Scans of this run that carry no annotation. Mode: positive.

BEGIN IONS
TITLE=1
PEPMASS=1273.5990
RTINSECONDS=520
158.913 9
362.941 8
439.916 11
580.140 9
581.244 13
590.364 14
592.583 10
613.559 8
614.431 10
634.381 11
636.478 8
637.304 100
637.435 10
638.308 54
639.315 10
640.487 8
660.288 10
673.424 8
711.560 8
735.525 9
755.597 8
762.584 8
770.401 9
783.549 9
812.610 8
822.705 8
866.545 10
1117.595 9
END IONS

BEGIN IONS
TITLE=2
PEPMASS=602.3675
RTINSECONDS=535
129.066 12
147.073 9
163.088 9
174.071 10
174.118 9
184.122 11
201.125 13
228.138 14
229.127 9
246.150 15
256.132 11
256.192 9
274.144 30
292.153 44
293.156 16
309.332 10
310.163 13
330.676 9
370.202 16
430.218 22
482.325 10
490.247 12
517.323 10
541.352 9
542.345 26
543.354 10
600.575 9
602.368 100
END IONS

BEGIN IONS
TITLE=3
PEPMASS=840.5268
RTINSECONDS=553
109.100 11
178.173 11
180.068 11
184.074 100
185.071 16
207.992 11
217.033 16
252.277 13
305.986 11
454.838 12
573.385 11
577.509 16
579.521 17
580.544 14
655.571 18
656.599 11
657.570 20
723.505 13
724.486 12
756.574 11
778.598 12
779.465 20
781.560 19
781.610 15
782.576 18
783.565 19
784.581 21
838.655 15
END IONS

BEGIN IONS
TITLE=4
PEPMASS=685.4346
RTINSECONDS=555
86.094 7
117.090 6
163.080 6
205.121 6
219.174 13
220.177 7
231.091 6
234.177 7
248.838 6
251.075 7
279.122 100
279.280 7
280.128 13
281.124 6
308.829 7
335.181 13
369.213 6
391.247 8
415.176 7
417.706 6
445.188 58
446.186 16
497.275 7
501.252 8
505.270 7
607.434 6
683.442 6
685.427 18
END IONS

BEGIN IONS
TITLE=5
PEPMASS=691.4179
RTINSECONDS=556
82.958 5
123.113 5
133.081 5
147.117 5
163.116 6
173.811 5
184.075 12
219.175 8
220.182 6
233.020 5
249.154 5
262.195 6
279.122 12
280.125 13
281.133 5
295.279 6
323.250 5
325.265 7
336.190 7
355.897 5
393.227 5
410.864 5
446.180 6
446.230 7
506.378 5
551.517 10
688.490 5
691.417 100
END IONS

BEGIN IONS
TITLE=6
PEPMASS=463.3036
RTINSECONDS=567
82.984 7
102.090 6
109.056 7
110.063 6
121.081 8
133.060 5
154.054 7
157.048 6
161.982 7
179.018 6
181.048 7
183.030 6
183.054 5
200.059 5
214.024 5
239.054 7
258.069 7
277.106 11
295.108 6
309.167 7
329.671 5
351.178 32
352.183 11
403.335 6
404.398 6
407.245 12
408.229 8
463.304 100
END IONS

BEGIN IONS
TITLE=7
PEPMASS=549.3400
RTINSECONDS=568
163.075 29
165.052 64
167.066 22
179.069 32
181.082 35
183.063 100
184.069 22
185.078 88
185.144 24
191.064 23
198.087 23
207.066 39
209.078 33
224.145 26
225.073 58
227.092 35
229.155 25
255.085 26
377.199 47
411.384 37
434.253 26
437.212 35
439.224 31
489.318 97
490.322 56
546.371 72
547.381 88
549.344 87
END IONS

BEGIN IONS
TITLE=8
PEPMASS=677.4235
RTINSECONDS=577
140.071 4
197.084 3
233.082 5
261.077 3
279.088 11
280.089 5
281.093 4
282.113 3
297.103 4
495.268 8
505.278 13
506.280 7
507.293 3
534.420 4
551.329 6
552.331 4
562.336 3
565.298 7
567.328 4
607.392 8
617.400 30
618.406 11
619.403 3
663.456 6
674.461 9
675.456 4
675.512 4
677.423 100
END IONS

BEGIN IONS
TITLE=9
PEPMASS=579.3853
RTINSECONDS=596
97.020 11
102.089 13
118.083 24
124.085 11
161.098 13
182.866 12
209.062 13
222.111 10
241.106 11
243.123 11
271.138 12
279.117 10
310.316 10
324.280 12
344.219 11
355.133 11
361.269 10
423.184 11
462.253 10
465.242 19
466.247 12
467.263 18
468.260 18
469.362 12
495.823 12
575.828 11
577.368 48
579.384 100
END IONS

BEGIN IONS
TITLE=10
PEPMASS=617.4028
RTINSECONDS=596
147.119 14
177.091 12
189.842 15
218.088 10
220.859 14
235.097 12
237.153 11
242.847 9
310.311 12
335.253 11
353.273 10
377.131 10
389.118 10
393.148 26
407.297 12
418.372 10
450.232 12
477.150 11
505.277 48
506.271 17
538.428 10
571.453 10
573.355 13
593.914 12
615.468 10
615.523 11
615.578 43
617.401 100
END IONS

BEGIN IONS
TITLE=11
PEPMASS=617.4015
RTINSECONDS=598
124.107 7
133.082 7
136.074 9
166.976 9
203.123 8
204.085 8
219.128 9
227.133 8
242.280 8
255.157 8
267.149 8
287.127 7
287.188 9
335.224 8
352.223 7
369.227 9
393.151 10
433.071 9
449.238 10
490.291 8
491.335 7
505.275 38
519.414 10
570.540 8
615.336 8
615.480 13
615.578 36
617.399 100
END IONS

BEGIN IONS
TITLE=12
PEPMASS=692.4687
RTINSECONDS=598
182.085 12
183.082 12
184.068 20
184.112 12
227.020 10
228.085 33
248.110 10
285.080 13
302.153 17
319.205 10
353.276 13
377.254 10
391.263 10
408.192 14
425.357 11
475.188 11
498.352 19
520.322 19
551.503 14
580.345 14
610.467 32
632.445 55
632.513 11
633.451 17
643.824 11
689.507 16
690.507 20
692.467 100
END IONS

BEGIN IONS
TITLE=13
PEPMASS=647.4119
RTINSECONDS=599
124.882 21
136.120 14
233.126 15
240.236 18
249.914 13
250.256 15
252.262 17
260.209 13
261.069 14
263.124 13
263.716 13
264.267 100
265.269 19
282.278 37
283.286 13
284.164 13
362.195 13
465.244 16
465.320 15
535.277 14
583.605 19
606.605 13
644.395 17
644.596 22
645.406 13
645.485 42
645.608 30
647.414 44
END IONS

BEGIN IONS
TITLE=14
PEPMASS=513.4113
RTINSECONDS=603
109.060 5
127.995 4
153.090 5
155.007 5
156.106 4
156.170 3
163.107 3
177.117 5
187.148 3
189.150 3
203.183 4
212.213 4
229.142 4
256.267 3
287.235 3
287.845 4
307.809 5
335.224 3
346.857 4
357.203 3
374.925 3
406.258 3
425.320 4
428.220 4
451.325 3
453.240 5
511.391 3
513.411 100
END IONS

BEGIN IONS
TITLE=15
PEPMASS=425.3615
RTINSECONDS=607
95.080 4
105.887 4
125.011 3
173.097 5
201.027 5
241.072 2
250.182 5
253.212 4
253.744 5
259.124 3
265.139 4
278.099 4
298.266 2
302.314 3
303.137 4
312.266 2
314.095 3
325.380 2
326.820 2
365.947 3
405.391 2
412.332 3
422.142 3
423.328 2
425.361 100
END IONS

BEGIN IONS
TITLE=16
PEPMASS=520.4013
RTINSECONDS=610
55.036 7
119.082 7
126.114 9
149.094 7
162.091 8
163.108 16
178.086 7
190.120 8
191.109 22
198.082 8
205.104 8
208.133 7
209.118 11
232.139 25
235.171 7
237.110 13
237.135 7
250.144 100
251.144 20
278.140 22
279.143 9
296.151 16
297.157 8
309.102 7
363.252 7
408.277 17
435.409 7
520.404 38
END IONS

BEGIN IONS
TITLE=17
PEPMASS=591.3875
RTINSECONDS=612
150.061 16
151.036 16
165.049 18
167.069 35
175.044 16
177.086 26
193.052 23
195.066 30
211.061 38
212.061 29
213.075 66
214.083 28
244.840 16
269.137 21
294.133 24
307.117 21
310.306 55
419.240 27
421.254 29
479.264 83
480.271 29
481.276 39
482.288 24
531.371 21
532.355 17
545.358 28
588.597 18
591.389 100
END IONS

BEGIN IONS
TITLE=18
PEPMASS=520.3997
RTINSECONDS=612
63.903 10
119.088 8
135.120 8
140.040 11
149.091 16
163.109 9
164.115 8
181.083 11
181.104 9
181.125 15
190.124 15
191.106 41
206.158 9
209.121 9
229.194 8
248.775 9
250.142 100
251.147 13
260.129 9
278.140 31
279.147 10
296.150 14
331.841 9
362.265 13
375.997 8
408.275 33
518.220 8
520.396 45
END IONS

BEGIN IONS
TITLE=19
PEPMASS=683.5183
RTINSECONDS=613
138.059 5
187.074 7
205.085 14
216.137 5
223.092 15
233.079 18
244.137 5
251.091 64
251.124 6
252.092 5
260.125 6
262.145 5
269.102 100
270.104 8
278.145 7
280.158 5
288.125 7
290.144 6
306.136 9
307.145 7
308.149 43
309.152 11
325.163 41
326.166 6
362.197 5
363.176 4
363.211 5
364.217 8
END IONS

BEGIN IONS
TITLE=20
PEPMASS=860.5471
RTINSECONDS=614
101.068 16
126.916 16
147.088 12
168.117 13
184.069 21
188.080 14
193.091 16
195.121 12
197.084 14
265.116 12
266.997 15
283.020 35
303.126 13
305.991 19
321.128 14
322.018 13
335.224 13
359.190 12
372.187 16
577.508 13
603.525 14
680.618 15
723.450 15
764.607 14
856.581 29
857.463 17
858.529 21
860.543 100
END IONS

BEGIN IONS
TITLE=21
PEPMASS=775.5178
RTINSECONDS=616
101.069 10
109.077 7
184.073 100
184.107 9
185.076 12
193.133 6
195.094 7
239.178 5
259.097 7
277.105 7
295.116 19
296.118 6
337.130 7
338.132 8
352.183 8
354.183 6
605.396 13
631.558 7
632.569 9
662.612 6
714.495 17
715.502 10
724.527 6
772.491 15
772.604 8
773.508 11
773.597 6
775.513 47
END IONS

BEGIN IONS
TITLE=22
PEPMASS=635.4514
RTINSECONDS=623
121.064 15
128.077 15
156.184 18
174.155 13
199.138 15
251.984 14
264.273 13
295.171 13
316.867 17
369.199 15
389.163 14
411.193 20
437.224 15
441.294 14
480.780 13
521.310 15
522.317 14
522.326 25
523.321 22
544.518 13
575.416 16
589.438 13
603.351 14
632.610 25
633.234 17
633.430 47
633.614 19
635.449 100
END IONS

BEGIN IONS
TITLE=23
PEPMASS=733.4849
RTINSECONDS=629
98.098 4
110.073 5
125.095 4
166.063 4
184.071 100
184.115 4
185.074 7
186.075 4
208.100 5
279.090 9
280.078 6
298.095 5
313.271 9
366.284 5
410.223 4
449.213 6
561.344 8
562.339 4
591.687 6
593.537 4
619.406 6
621.374 5
669.430 4
673.462 15
674.464 14
730.519 6
730.646 4
733.484 62
END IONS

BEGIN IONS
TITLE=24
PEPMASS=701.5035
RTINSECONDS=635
91.049 14
97.063 8
109.102 12
119.082 49
125.017 9
125.999 12
147.078 9
167.079 9
184.073 52
228.175 11
252.150 8
276.149 8
302.138 18
313.274 11
321.151 13
339.287 11
376.205 11
438.289 9
477.246 11
505.314 9
521.869 10
523.401 12
528.319 12
589.379 10
590.387 9
591.402 9
594.694 8
701.505 100
END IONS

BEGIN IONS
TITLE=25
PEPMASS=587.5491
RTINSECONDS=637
90.973 8
101.056 8
101.072 13
111.037 7
115.096 13
133.086 10
151.007 13
164.008 8
167.046 9
174.050 8
204.046 10
239.144 9
250.151 10
268.165 8
283.258 8
344.231 9
385.193 10
418.312 13
425.400 8
429.918 7
459.314 11
463.024 9
545.367 7
571.569 8
584.439 8
584.482 9
585.473 22
587.553 100
END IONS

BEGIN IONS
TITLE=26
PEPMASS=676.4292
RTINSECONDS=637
163.146 13
190.144 15
205.138 19
258.795 14
279.129 26
311.922 16
321.320 13
335.199 17
336.201 23
340.076 15
364.189 13
420.201 14
465.333 13
470.475 14
488.341 15
534.397 17
576.498 14
585.540 14
586.541 13
605.453 13
659.579 14
673.491 52
673.545 17
673.632 18
674.259 14
674.493 20
674.726 16
676.434 100
END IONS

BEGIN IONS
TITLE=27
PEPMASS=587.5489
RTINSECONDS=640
127.111 4
162.910 4
167.036 3
184.072 3
204.177 3
230.240 5
254.064 3
267.163 4
282.282 3
320.244 3
324.051 3
335.181 3
337.953 3
347.225 3
355.688 3
422.261 3
453.724 3
482.227 3
497.423 3
543.381 5
546.380 4
583.463 3
584.428 3
584.610 4
585.328 3
585.558 3
585.813 5
587.547 100
END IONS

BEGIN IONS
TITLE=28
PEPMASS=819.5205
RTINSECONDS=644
116.055 12
120.963 11
124.088 14
153.108 13
154.059 11
164.008 12
184.072 44
186.120 12
200.171 14
244.091 11
265.108 11
266.114 12
286.179 14
302.175 15
305.104 20
306.102 11
323.113 45
346.177 11
565.392 14
577.512 13
738.553 11
759.506 28
760.516 19
762.514 24
816.562 55
817.559 30
817.661 12
819.524 100
END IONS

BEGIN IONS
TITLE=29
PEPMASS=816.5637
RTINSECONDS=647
80.087 17
87.042 18
184.073 43
189.080 16
207.998 18
277.023 18
279.191 17
281.108 26
292.163 17
293.167 26
305.108 35
305.151 16
323.115 77
362.172 22
363.170 16
379.179 32
380.169 23
382.179 16
454.248 17
565.370 19
706.518 16
754.552 18
756.543 22
759.505 17
768.462 18
813.561 59
814.555 47
816.561 100
END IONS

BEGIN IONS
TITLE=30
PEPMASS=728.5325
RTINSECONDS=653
109.098 8
150.090 8
189.088 10
207.099 14
218.086 8
219.241 8
233.088 8
235.094 21
246.158 7
251.094 13
252.091 9
261.071 13
279.087 100
280.090 19
291.233 8
297.095 45
335.224 7
336.145 14
337.270 10
353.162 49
353.207 12
409.234 13
542.490 10
606.557 7
666.479 11
666.531 10
673.473 9
674.453 7
END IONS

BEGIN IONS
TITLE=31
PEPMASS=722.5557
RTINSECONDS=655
120.970 13
155.013 15
164.013 19
184.072 71
200.110 17
244.134 24
245.126 16
246.095 15
246.158 14
272.141 15
274.142 14
288.133 16
290.137 15
293.891 17
317.036 14
318.132 24
336.145 32
337.141 23
391.247 15
437.298 18
551.348 14
578.523 20
579.526 25
605.555 18
606.543 17
666.514 25
720.636 21
722.557 100
END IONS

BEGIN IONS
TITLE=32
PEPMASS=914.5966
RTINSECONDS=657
111.117 13
205.120 10
219.102 16
230.121 12
235.963 11
332.182 10
354.241 13
360.175 19
363.141 12
378.187 13
379.194 11
400.175 10
418.183 14
433.237 9
471.237 10
534.303 10
548.340 11
592.528 10
598.777 11
722.556 10
744.419 10
749.493 10
910.715 21
911.654 11
911.715 21
912.645 20
912.738 29
914.592 100
END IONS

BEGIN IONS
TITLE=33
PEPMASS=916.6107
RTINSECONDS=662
105.052 21
150.927 14
184.073 15
207.062 14
226.951 15
277.152 15
294.936 13
305.162 16
354.179 14
378.194 31
382.168 14
387.213 18
408.202 16
423.161 15
433.262 17
435.845 23
485.263 12
501.320 16
505.262 12
577.516 14
747.501 15
783.578 20
788.607 17
846.893 15
870.519 13
912.662 13
914.595 71
916.618 100
END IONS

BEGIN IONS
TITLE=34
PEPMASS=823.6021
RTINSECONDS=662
110.068 12
221.120 12
255.184 14
266.112 12
283.119 19
291.219 17
306.170 12
328.202 12
330.166 12
332.150 18
334.166 100
335.169 23
347.166 13
350.158 22
352.181 18
356.148 17
358.149 12
374.160 27
379.190 25
392.171 28
393.217 12
394.179 14
436.254 13
448.231 38
449.239 16
464.304 22
757.540 28
821.536 21
END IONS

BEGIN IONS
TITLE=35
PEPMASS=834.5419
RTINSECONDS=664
72.054 16
102.993 14
115.074 15
123.979 15
144.077 16
158.965 14
184.071 48
203.132 13
210.104 14
277.106 28
285.003 13
295.117 20
314.098 13
647.463 14
649.513 16
718.438 19
747.515 27
770.546 13
771.572 18
773.507 16
774.512 13
830.571 100
830.704 21
831.513 16
831.581 93
832.516 27
832.580 58
834.543 40
END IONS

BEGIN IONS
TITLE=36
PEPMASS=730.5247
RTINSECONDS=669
87.044 13
101.066 16
177.106 12
184.074 53
221.141 13
228.094 11
233.080 17
248.124 15
257.323 12
264.268 35
265.277 11
286.280 14
294.133 94
295.131 14
296.139 12
297.102 24
307.155 14
321.201 20
328.291 13
335.152 11
391.276 18
392.284 15
477.321 39
532.510 24
550.515 17
562.353 11
672.626 21
730.520 100
END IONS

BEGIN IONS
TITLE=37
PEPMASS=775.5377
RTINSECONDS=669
86.091 13
144.073 13
152.084 15
155.018 19
157.121 12
184.070 35
185.080 12
195.001 17
200.949 17
271.256 12
307.085 14
309.091 14
338.129 12
342.110 13
421.171 15
433.317 13
494.259 12
577.529 12
632.563 13
645.402 23
647.448 15
650.487 13
757.698 12
772.618 31
772.686 16
773.619 21
773.716 13
775.537 100
END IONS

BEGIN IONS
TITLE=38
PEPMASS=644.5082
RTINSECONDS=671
121.062 12
149.060 25
153.059 14
163.074 21
167.067 25
169.082 16
181.048 50
182.051 15
193.049 32
195.065 47
207.064 28
209.079 25
211.060 35
213.075 100
214.077 24
231.086 20
235.061 11
253.070 67
309.135 11
327.144 13
391.285 26
423.204 14
424.201 13
461.251 13
535.325 40
536.322 16
537.341 11
587.425 12
END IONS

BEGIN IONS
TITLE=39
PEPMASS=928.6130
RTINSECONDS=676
233.905 11
245.139 16
250.134 14
277.221 16
303.140 12
350.142 15
350.191 11
372.186 14
390.190 25
391.192 21
391.232 16
392.164 12
420.885 12
450.213 11
491.354 12
538.738 12
544.169 11
615.516 11
627.309 11
741.441 11
766.518 12
767.270 12
806.586 12
810.571 12
845.503 12
854.370 11
926.661 16
928.615 100
END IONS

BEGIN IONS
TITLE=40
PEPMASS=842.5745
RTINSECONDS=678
124.082 9
146.981 5
150.066 4
167.082 5
177.113 5
204.066 6
206.112 5
248.997 5
273.145 6
305.091 5
308.148 6
309.134 5
346.168 8
364.170 15
365.180 5
386.191 5
440.070 5
542.560 6
599.547 5
782.553 14
783.563 7
797.499 5
839.595 9
839.680 6
840.498 5
840.534 6
840.663 6
842.574 100
END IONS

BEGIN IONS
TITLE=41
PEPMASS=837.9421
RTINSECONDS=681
155.159 6
179.068 6
184.142 13
244.187 6
246.286 6
272.268 10
277.211 9
282.271 7
295.227 9
301.281 14
318.289 25
328.280 16
346.298 84
347.298 27
348.298 9
364.314 100
365.316 27
366.315 8
382.340 7
458.411 7
476.483 16
477.489 12
518.520 6
627.230 6
662.709 6
782.863 17
834.864 13
835.885 6
END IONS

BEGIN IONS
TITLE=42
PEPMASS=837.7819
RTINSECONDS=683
184.108 8
200.162 7
246.252 6
272.203 6
294.309 8
300.218 10
318.230 16
319.234 8
328.217 17
346.234 100
347.234 18
348.247 7
364.247 70
364.290 9
365.252 17
366.252 8
406.268 7
408.268 6
425.227 6
476.390 35
477.388 10
493.470 6
747.629 7
782.698 9
833.700 8
834.742 6
835.745 11
837.781 6
END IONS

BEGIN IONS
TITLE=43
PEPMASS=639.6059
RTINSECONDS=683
101.089 13
133.090 18
139.114 13
151.099 13
161.086 13
163.106 12
164.032 13
169.130 14
179.102 19
189.092 23
201.009 12
207.104 54
208.105 22
208.931 11
211.094 12
224.951 15
225.119 100
226.119 21
233.098 11
243.135 13
264.173 18
264.902 12
265.180 13
266.334 14
311.353 17
314.166 11
355.280 19
600.491 14
END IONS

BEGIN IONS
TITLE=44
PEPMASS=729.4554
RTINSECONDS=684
89.104 12
120.966 13
133.068 12
133.123 16
136.119 14
166.092 14
179.072 16
184.070 23
226.082 13
242.919 15
243.105 13
251.114 14
264.141 17
311.217 14
376.253 13
382.216 16
383.231 13
468.357 12
502.394 13
512.350 13
546.497 13
558.528 15
601.441 13
661.470 100
662.468 44
663.472 17
664.511 21
725.519 21
END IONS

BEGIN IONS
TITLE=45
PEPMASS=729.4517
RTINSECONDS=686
89.103 12
133.995 13
177.050 12
179.066 15
179.106 13
182.082 13
184.067 21
195.002 26
207.061 13
225.076 15
251.085 15
259.105 13
278.915 13
315.128 14
382.223 40
428.303 15
489.334 13
514.361 13
524.840 13
565.562 14
601.447 14
605.637 13
661.461 100
662.467 30
663.481 15
672.621 13
687.013 13
727.504 21
END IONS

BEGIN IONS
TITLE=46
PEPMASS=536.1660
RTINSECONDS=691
147.063 72
148.063 25
149.043 43
166.104 18
168.053 20
221.081 16
225.041 43
264.276 22
271.279 19
281.050 46
281.107 16
281.297 23
282.049 35
282.279 69
282.338 16
283.026 18
283.058 26
283.284 30
299.062 100
299.308 28
300.063 33
301.060 17
326.965 24
344.975 25
360.027 26
364.985 20
415.037 36
417.044 17
END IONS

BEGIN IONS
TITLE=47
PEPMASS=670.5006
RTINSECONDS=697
87.043 5
117.089 4
177.083 4
182.047 5
193.080 3
202.127 6
205.140 4
221.125 4
244.243 6
265.174 4
276.125 4
277.127 4
288.203 4
295.139 4
309.206 4
346.036 5
387.043 4
399.174 4
428.238 4
446.087 4
446.248 5
458.282 4
558.378 25
559.385 9
629.380 4
654.578 4
655.585 7
670.500 100
END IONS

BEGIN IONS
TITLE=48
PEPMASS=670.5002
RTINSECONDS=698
169.193 4
174.139 4
177.086 7
177.126 4
178.093 3
180.099 4
221.078 3
225.184 3
239.086 6
241.078 3
250.250 3
264.194 4
269.249 3
276.120 3
335.136 3
337.239 4
345.115 3
431.162 3
446.253 10
447.253 5
558.376 30
558.975 4
559.379 10
560.375 3
560.424 3
665.491 3
667.574 4
670.501 100
END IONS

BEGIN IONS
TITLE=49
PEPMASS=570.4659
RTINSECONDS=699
64.951 8
107.047 9
109.020 7
109.060 15
110.058 11
124.091 12
126.061 8
135.038 8
137.063 10
153.053 10
153.075 8
171.060 8
181.046 100
181.081 8
182.052 12
183.053 11
189.165 8
199.056 47
200.066 9
202.115 6
225.177 8
243.175 7
253.182 13
284.283 7
311.303 8
336.359 8
372.230 9
463.276 8
END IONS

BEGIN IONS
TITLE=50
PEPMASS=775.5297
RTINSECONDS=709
107.068 19
124.086 21
131.102 21
166.099 23
184.072 30
189.107 19
191.135 24
192.106 19
195.010 20
195.096 23
221.070 21
239.132 24
265.094 23
266.254 23
267.077 20
282.098 20
297.086 20
380.750 22
483.127 20
575.524 21
587.465 20
608.415 18
633.571 19
638.516 19
715.522 29
772.514 22
773.560 29
775.537 100
END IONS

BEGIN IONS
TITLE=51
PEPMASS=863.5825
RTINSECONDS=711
119.088 20
124.083 12
146.979 16
203.110 14
207.992 14
237.104 15
294.113 16
311.115 21
311.925 12
312.118 13
323.107 12
333.183 13
351.109 20
367.184 15
388.234 13
407.262 15
433.284 13
440.234 13
445.173 14
453.051 12
506.361 13
672.589 13
749.393 14
801.554 12
804.566 12
806.610 13
861.578 52
863.584 100
END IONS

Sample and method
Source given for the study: Homo sapiens
MS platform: maXis
Preparation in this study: Sputum-derived communities cultured in tubes, sectioned by depth, extracted with solvent; LC-MS/MS on a Bruker maXis.
Material: sputum culture section
Treatment: tobramycin
Study: 3D WinCF Tubes
